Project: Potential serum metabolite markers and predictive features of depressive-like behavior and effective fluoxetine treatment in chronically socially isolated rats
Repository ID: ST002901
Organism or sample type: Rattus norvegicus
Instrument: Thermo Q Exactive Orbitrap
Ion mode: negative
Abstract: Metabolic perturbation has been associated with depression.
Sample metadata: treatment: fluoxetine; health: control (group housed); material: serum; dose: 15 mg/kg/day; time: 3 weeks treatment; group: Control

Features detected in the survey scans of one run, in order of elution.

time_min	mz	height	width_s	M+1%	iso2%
5.00	197.0074	1.9e4	43	-	-
5.00	261.0068	1.5e4	13	-	-
5.00	204.0130	1.4e4	30	-	-
5.00	372.0544	1.3e4	13	-	-
5.00	186.9153	1.1e4	16	-	-
5.06	230.9972	4.3e5	23	11	-
5.06	129.0570	2.0e5	16	-	-
5.06	71.0139	1.4e5	67	-	-
5.06	130.0522	1.0e5	33	-	-
5.06	323.0707	7.6e4	16	-	-
5.06	63.7466	7.0e4	23	-	-
5.06	146.9672	5.4e4	33	-	-
5.06	176.0184	4.8e4	20	-	-
5.06	145.0516	4.2e4	113	-	-
5.06	260.0019	4.0e4	17	-	-
5.06	263.0580	2.9e4	20	-	-
5.06	233.0284	2.3e4	46	-	-
5.06	531.8539	1.7e4	20	-	-
5.06	252.9786	1.3e4	13	-	-
5.06	90.0195	1.2e4	46	-	-
5.06	339.9591	1.2e4	13	-	-
5.06	185.1190	1.1e4	26	-	-
5.06	373.0388	1.0e4	17	-	-
5.11	185.0230	2.2e5	26	8	32
5.11	195.0517	1.7e5	50	-	-
5.11	149.0465	1.5e5	26	-	-
5.11	131.0361	8.0e4	26	-	-
5.11	188.0031	7.1e4	20	-	-
5.11	553.3017	5.0e4	23	-	-
5.11	259.0181	3.3e4	23	-	-
5.11	212.0418	3.3e4	26	-	-
5.11	248.0775	3.0e4	26	-	-
5.11	254.8760	1.7e4	16	-	-
5.11	306.1017	1.5e4	36	-	-
5.11	112.0417	1.4e4	20	-	-
5.11	99.0097	1.4e4	36	-	-
5.11	176.9945	9.6e3	20	-	-
5.17	308.0735	5.6e5	16	9	-
5.17	122.9771	3.8e5	30	4	-
5.17	335.1095	2.2e5	16	16	-
5.17	157.0282	2.0e5	10	-	-
5.17	365.1202	5.8e4	16	-	-
5.17	421.1102	5.4e4	16	-	-
5.17	205.0723	5.2e4	30	-	-
5.17	119.9483	4.7e4	40	-	-
5.17	162.9791	2.7e4	46	-	-
5.17	155.0474	2.7e4	13	-	-
5.17	330.0920	2.1e4	13	-	-
5.17	348.1124	1.4e4	20	-	-
5.17	310.1332	1.4e4	33	-	-
5.17	147.0342	1.4e4	17	-	-
5.17	297.0617	1.4e4	36	-	-
5.17	232.0074	1.3e4	30	-	-
5.17	353.2002	1.2e4	33	-	-
5.22	115.0050	3.6e5	36	4	-
5.22	351.1045	1.9e5	16	16	-
5.22	250.0682	1.2e5	20	-	-
5.22	265.0829	9.6e4	16	-	-
5.22	157.0154	9.4e4	23	-	-
5.22	145.0630	8.7e4	16	-	-
5.22	433.1576	8.2e4	16	-	-
5.22	125.0733	7.5e4	20	-	-
5.22	458.0875	6.7e4	16	-	-
5.22	234.0670	5.0e4	16	-	-
5.22	93.0101	4.7e4	17	-	-
5.22	204.0517	4.4e4	20	-	-
5.22	190.0729	4.0e4	46	-	-
5.22	127.0526	3.9e4	23	-	-
5.22	105.0168	3.6e4	53	-	-
5.22	305.0335	3.2e4	20	-	-
5.22	378.1592	3.0e4	33	-	-
5.22	105.0240	2.8e4	60	-	-
5.22	114.0209	2.7e4	53	-	-
5.22	156.0314	2.5e4	23	-	-
5.22	255.0889	2.4e4	36	-	-
5.22	309.1740	2.3e4	26	-	-
5.22	458.1236	2.2e4	16	-	-
5.22	225.0466	2.1e4	13	-	-
5.22	236.0601	2.0e4	16	-	-
5.22	133.0152	2.0e4	53	-	-
5.22	204.9448	2.0e4	110	-	-
5.22	173.0075	1.8e4	26	-	-
5.22	168.9822	1.7e4	16	-	-
5.22	243.0446	1.5e4	13	-	-
5.22	247.0281	1.4e4	13	-	-
5.22	129.0400	1.3e4	100	-	-
5.22	308.0825	1.2e4	23	-	-
5.22	173.0465	1.1e4	43	-	-
5.22	350.1276	1.1e4	26	-	-
5.22	164.9760	1.1e4	30	-	-
5.22	149.0352	1.0e4	56	-	-
5.22	69.0345	1.0e4	20	-	-
5.22	105.0491	1.0e4	16	-	-
5.22	232.0832	9.9e3	30	-	-
5.22	109.0421	9.7e3	30	-	-
5.22	167.0359	9.5e3	30	-	-
5.28	167.0571	4.6e5	16	4	6
5.28	185.0133	2.2e5	16	-	-
5.28	219.0685	2.2e5	20	8	-
5.28	235.0634	1.9e5	20	-	-
5.28	159.0254	1.8e5	13	-	-
5.28	132.0315	1.2e5	23	-	-
5.28	411.1077	1.1e5	16	-	-
5.28	251.0946	1.1e5	13	-	-
5.28	211.0829	8.6e4	23	-	-
5.28	308.1097	7.4e4	20	-	-
5.28	223.0497	5.8e4	16	-	-
5.28	218.0723	5.2e4	16	-	-
5.28	272.0501	4.1e4	20	-	-
5.28	249.0788	3.9e4	16	-	-
5.28	245.0311	2.8e4	23	-	-
5.28	305.0688	2.6e4	16	-	-
5.28	351.0568	2.4e4	59	-	-
5.28	153.0204	2.4e4	16	-	-
5.28	143.0837	2.2e4	16	-	-
5.28	154.0157	1.8e4	60	-	-
5.28	277.0738	1.7e4	33	-	-
5.28	230.0675	1.5e4	40	-	-
5.28	221.0307	1.1e4	36	-	-
5.28	297.1529	1.1e4	67	-	-
5.28	232.9841	9.1e3	30	-	-
5.33	86.0001	3.1e5	13	-	-
5.33	89.0028	6.5e4	43	-	-
5.33	234.0080	5.9e4	16	-	-
5.33	421.1358	4.7e4	20	-	-
5.33	438.1266	4.6e4	16	-	-
5.33	201.0543	4.4e4	10	-	-
5.33	413.1045	2.7e4	20	-	-
5.33	135.0311	2.6e4	93	-	-
5.33	96.9611	2.1e4	26	-	-
5.33	269.1141	1.8e4	20	-	-
5.33	539.2864	1.7e4	16	-	-
5.33	188.0702	1.6e4	26	-	-
5.33	61.9896	1.2e4	20	-	-
5.33	218.9971	9.9e3	13	-	-
5.33	202.0728	9.7e3	20	-	-
5.39	456.0718	6.5e4	16	-	-
5.39	92.9287	3.8e4	40	-	-
5.39	94.9258	2.9e4	26	-	-
5.39	182.0230	2.3e4	23	-	-
5.39	123.0101	2.0e4	20	-	-
5.39	117.9300	1.9e4	30	-	-
5.39	121.9454	1.6e4	43	-	-
5.39	196.0551	1.2e4	26	-	-
5.39	286.0390	1.0e4	13	-	-
5.44	431.1420	1.1e5	20	-	-
5.44	521.0715	1.0e5	17	19	-
5.44	197.0462	7.9e4	26	-	-
5.44	148.0415	3.9e4	17	-	-
5.44	357.0745	3.1e4	20	-	-
5.44	341.0796	2.9e4	23	-	-
5.44	489.1834	2.5e4	13	-	-
5.44	187.8618	2.1e4	33	-	-
5.44	189.8589	1.8e4	33	-	-
5.44	363.1295	1.3e4	13	-	-
5.50	230.1149	3.4e5	20	10	-
5.50	363.1045	3.0e5	17	15	-
5.50	331.0782	2.7e5	17	14	-
5.50	419.0944	2.6e5	23	23	-
5.50	472.0662	1.6e5	17	21	-
5.50	375.1296	1.3e5	20	18	-
5.50	359.0733	1.1e5	13	-	-
5.50	523.1081	1.1e5	17	-	-
5.50	406.9634	9.2e4	23	-	-
5.50	162.8402	8.9e4	26	-	-
5.50	404.9666	8.2e4	23	-	-
5.50	160.8430	6.6e4	30	-	-
5.50	390.0978	6.5e4	17	-	-
5.50	367.0453	6.0e4	23	-	-
5.50	371.0055	4.8e4	17	-	-
5.50	391.0996	4.4e4	17	-	-
5.50	495.1169	4.2e4	13	-	-
5.50	280.0361	4.1e4	17	-	-
5.50	293.1102	4.1e4	23	-	-
5.50	361.0888	3.8e4	26	-	-
5.50	430.1101	3.3e4	20	-	-
5.50	153.0315	2.9e4	40	-	-
5.50	69.7611	2.3e4	17	-	-
5.50	120.9978	2.2e4	33	-	-
5.50	555.2382	2.0e4	13	-	-
5.50	509.2173	1.9e4	17	-	-
5.50	145.0419	1.9e4	13	-	-
5.50	307.9694	1.8e4	20	-	-
5.50	291.0982	1.8e4	20	-	-
5.50	468.9724	1.7e4	17	-	-
5.50	294.0650	1.7e4	16	-	-
5.50	377.0828	1.7e4	13	-	-
5.50	405.2129	1.4e4	50	-	-
5.50	401.0831	1.3e4	17	-	-
5.50	150.9926	8.6e3	53	-	-
5.55	111.0214	3.5e5	17	5	-
5.55	110.0261	3.4e5	17	-	-
5.55	487.1317	2.8e5	13	-	-
5.55	200.0572	1.9e5	17	-	-
5.55	152.0364	1.3e5	17	-	-
5.55	140.0365	1.3e5	17	-	-
5.55	122.0261	1.1e5	20	-	-
5.55	244.0596	7.5e4	17	-	-
5.55	474.1841	6.1e4	20	-	-
5.55	365.0659	5.2e4	17	-	-
5.55	279.0230	4.9e4	13	-	-
5.55	311.0494	4.5e4	17	-	-
5.55	82.0303	3.6e4	20	-	-
5.55	525.1054	3.5e4	17	-	-
5.55	60.7666	3.4e4	17	-	-
5.55	280.9504	3.2e4	20	-	-
5.55	279.0261	3.2e4	13	-	-
5.55	373.0025	3.1e4	13	-	-
5.55	372.1047	3.0e4	13	-	-
5.55	163.9093	2.9e4	33	-	-
5.55	124.0416	2.7e4	17	-	-
5.55	402.1154	2.7e4	13	-	-
5.55	357.0551	2.5e4	17	-	-
5.55	164.8370	2.3e4	26	-	-
5.55	187.1096	2.2e4	20	-	-
5.55	206.0498	2.2e4	37	-	-
5.55	454.1134	2.0e4	17	-	-
5.55	287.1248	2.0e4	17	-	-
5.55	571.1417	1.9e4	13	-	-
5.55	120.0467	1.2e4	13	-	-
5.61	484.0666	5.0e5	13	19	-
5.61	424.1032	4.9e5	17	16	-
5.61	86.0001	3.5e5	30	-	-
5.61	513.1360	1.0e5	13	-	-
5.61	475.0664	8.8e4	17	-	-
5.61	244.0285	7.4e4	17	-	-
5.61	93.0101	6.9e4	27	-	-
5.61	583.2555	6.1e4	13	-	-
5.61	85.0299	4.9e4	24	-	-
5.61	138.0320	4.3e4	120	-	-
5.61	505.0769	3.6e4	13	-	-
5.61	278.0702	3.1e4	20	-	-
5.61	408.9606	2.9e4	17	-	-
5.61	123.9722	1.6e4	13	-	-
5.61	102.9579	1.5e4	43	-	-
5.61	126.0323	1.1e4	27	-	-
5.61	165.0566	9.4e3	33	-	-
5.67	230.9971	5.4e5	20	10	4
5.67	173.0100	4.5e5	17	7	-
5.67	160.0414	4.5e5	20	-	-
5.67	103.0411	3.6e5	30	-	-
5.67	261.0072	2.6e5	20	13	-
5.67	269.0666	2.2e5	17	14	-
5.67	536.2094	2.0e5	13	-	-
5.67	246.9917	9.8e4	20	-	-
5.67	135.9721	8.1e4	30	-	-
5.67	152.9986	7.5e4	13	-	-
5.67	188.9870	5.5e4	20	-	-
5.67	481.0017	4.9e4	13	-	-
5.67	570.1937	4.9e4	13	-	-
5.67	99.9267	3.6e4	113	-	-
5.67	211.0465	3.2e4	53	-	-
5.67	159.0337	2.9e4	20	-	-
5.67	554.3155	2.9e4	23	-	-
5.67	181.0338	2.7e4	13	-	-
5.67	79.9568	2.6e4	23	-	-
5.67	111.0101	2.6e4	24	-	-
5.67	758.3543	2.0e4	17	-	-
5.67	265.0111	1.5e4	17	-	-
5.72	158.0468	1.3e5	24	-	-
5.72	324.9745	2.0e4	13	-	-
5.72	165.0237	8.0e3	27	-	-
5.78	473.1809	1.4e5	17	-	-
5.78	533.1443	8.2e4	14	-	-
5.78	236.9714	6.6e4	20	-	-
5.78	567.1292	6.0e4	14	-	-
5.78	412.1396	2.2e4	14	-	-
5.78	134.0552	1.1e4	44	-	-
5.83	173.0575	4.4e5	20	6	-
5.83	308.1173	3.0e5	20	10	-
5.83	231.0988	2.4e5	24	10	-
5.83	619.2722	2.4e5	27	35	8
5.83	507.1650	1.5e5	17	-	-
5.83	653.2568	1.3e5	17	-	-
5.83	235.0686	1.3e5	13	-	-
5.83	208.0620	1.2e5	24	-	-
5.83	362.1013	9.9e4	17	-	-
5.83	96.0100	8.7e4	110	-	-
5.83	157.0377	7.2e4	13	-	-
5.83	155.0473	6.4e4	20	-	-
5.83	144.0830	5.7e4	20	-	-
5.83	109.0307	4.9e4	17	-	-
5.83	364.0978	2.9e4	17	-	-
5.83	164.0728	2.7e4	24	-	-
5.83	629.2995	2.6e4	23	-	-
5.83	626.2888	2.1e4	20	-	-
5.83	200.9983	1.7e4	17	-	-
5.83	204.0705	1.5e4	67	-	-
5.83	236.0525	1.5e4	13	-	-
5.83	466.2044	1.5e4	30	-	-
5.83	203.0568	1.5e4	86	-	-
5.83	194.0828	1.0e4	30	-	-
5.89	389.1202	3.0e5	20	21	-
5.89	336.1518	1.8e5	20	8	-
5.89	282.1346	1.7e5	20	13	-
5.89	206.0827	1.4e5	17	16	-
5.89	186.0932	7.1e4	20	-	-
5.89	432.1510	6.8e4	17	-	-
5.89	502.1567	5.8e4	17	-	-
5.89	276.0180	4.2e4	17	-	-
5.89	233.0476	4.0e4	53	-	-
5.89	399.1472	4.0e4	13	-	-
5.89	218.0358	3.5e4	50	-	-
5.89	663.2839	2.9e4	13	-	-
5.89	364.0167	2.4e4	17	-	-
5.89	291.1584	2.0e4	13	-	-
5.89	351.0565	1.5e4	30	-	-
5.89	450.1074	1.4e4	20	-	-
5.89	119.0318	8.7e3	27	-	-
5.95	512.2683	2.1e5	17	34	-
5.95	219.0321	1.1e5	53	11	-
5.95	217.0528	7.9e4	57	-	-
5.95	292.0861	3.7e4	17	-	-
5.95	773.5341	2.9e4	17	68	-
5.95	189.0888	1.5e4	37	-	-
5.95	139.0160	1.3e4	50	-	-
5.95	269.9472	1.2e4	43	-	-
6.00	112.9870	3.9e5	23	-	-
6.00	137.0368	8.3e4	17	-	-
6.00	89.0466	4.5e4	40	-	-
6.00	261.0727	4.5e4	20	-	-
6.00	93.0100	4.4e4	37	-	-
6.00	745.5035	4.0e4	20	56	-
6.00	185.0574	3.7e4	20	-	-
6.00	230.0131	3.1e4	13	-	-
6.00	409.0234	3.0e4	13	-	-
6.00	805.4174	3.0e4	13	-	-
6.00	108.0467	3.0e4	20	-	-
6.00	100.0413	2.6e4	27	-	-
6.00	249.0365	2.3e4	17	-	-
6.00	105.0243	2.2e4	33	-	-
6.00	515.1669	1.5e4	13	-	-
6.00	191.9946	1.1e4	47	-	-
6.06	144.0466	4.0e5	20	-	-
6.06	188.0360	3.7e5	17	-	-
6.06	473.1452	3.3e5	13	-	-
6.06	142.0520	3.2e5	27	8	-
6.06	204.0518	1.5e5	17	-	-
6.06	481.1826	8.8e4	17	25	-
6.06	280.0784	7.7e4	17	-	-
6.06	479.1884	6.9e4	17	-	-
6.06	186.0416	6.3e4	23	-	-
6.06	190.0729	5.9e4	17	-	-
6.06	747.5192	4.1e4	17	44	-
6.06	181.0185	2.4e4	27	-	-
6.06	292.1549	2.2e4	27	-	-
6.06	253.0599	1.8e4	13	-	-
6.06	236.0602	1.6e4	23	-	-
6.06	192.0239	1.5e4	40	-	-
6.06	376.1437	1.4e4	60	-	-
6.06	155.9531	1.4e4	30	-	-
6.06	405.1561	1.2e4	27	-	-
6.06	263.0771	8.4e3	20	-	-
6.11	248.1504	4.9e5	20	12	-
6.11	280.0859	3.4e5	13	13	-
6.11	328.1168	3.3e5	27	12	35
6.11	299.1571	2.5e5	40	6	-
6.11	398.1667	2.2e5	23	16	-
6.11	510.2302	2.1e5	17	27	-
6.11	301.0563	2.0e5	23	17	7
6.11	152.1091	1.9e5	17	9	-
6.11	468.1719	1.7e5	23	16	-
6.11	115.0778	1.3e5	23	-	-
6.11	592.3047	1.2e5	17	20	-
6.11	527.1548	6.8e4	13	-	-
6.11	130.0885	6.2e4	23	-	-
6.11	390.1575	6.2e4	23	-	-
6.11	406.1524	6.0e4	23	-	-
6.11	607.2694	5.9e4	17	-	-
6.11	594.2040	5.1e4	13	-	-
6.11	412.1823	5.0e4	23	-	-
6.11	140.1093	5.0e4	17	-	-
6.11	416.1233	4.3e4	20	-	-
6.11	134.0988	4.3e4	17	-	-
6.11	350.1276	4.2e4	17	-	-
6.11	136.0415	4.2e4	13	-	-
6.11	392.0654	4.1e4	17	-	-
6.11	194.1192	4.1e4	17	-	-
6.11	138.0319	4.0e4	23	-	-
6.11	110.0988	3.9e4	20	-	-
6.11	454.0445	3.5e4	30	-	-
6.11	179.1159	3.2e4	47	-	-
6.11	393.0368	3.1e4	17	-	-
6.11	360.1277	2.9e4	27	-	-
6.11	230.1399	2.4e4	13	-	-
6.11	433.0676	2.4e4	17	-	-
6.11	124.0417	2.3e4	13	-	-
6.11	199.0731	2.2e4	13	-	-
6.11	410.1654	2.2e4	23	-	-
6.11	73.0365	2.1e4	20	-	-
6.11	440.1774	2.0e4	17	-	-
6.11	389.1611	1.9e4	27	-	-
6.11	158.0105	1.9e4	50	-	-
6.11	420.1486	1.7e4	40	-	-
6.11	170.1197	1.6e4	27	-	-
6.11	359.1345	1.5e4	40	-	-
6.11	294.1556	1.5e4	43	-	-
6.11	99.0461	1.3e4	47	-	-
6.11	420.1691	1.2e4	17	-	-
6.17	246.9919	2.6e5	17	-	-
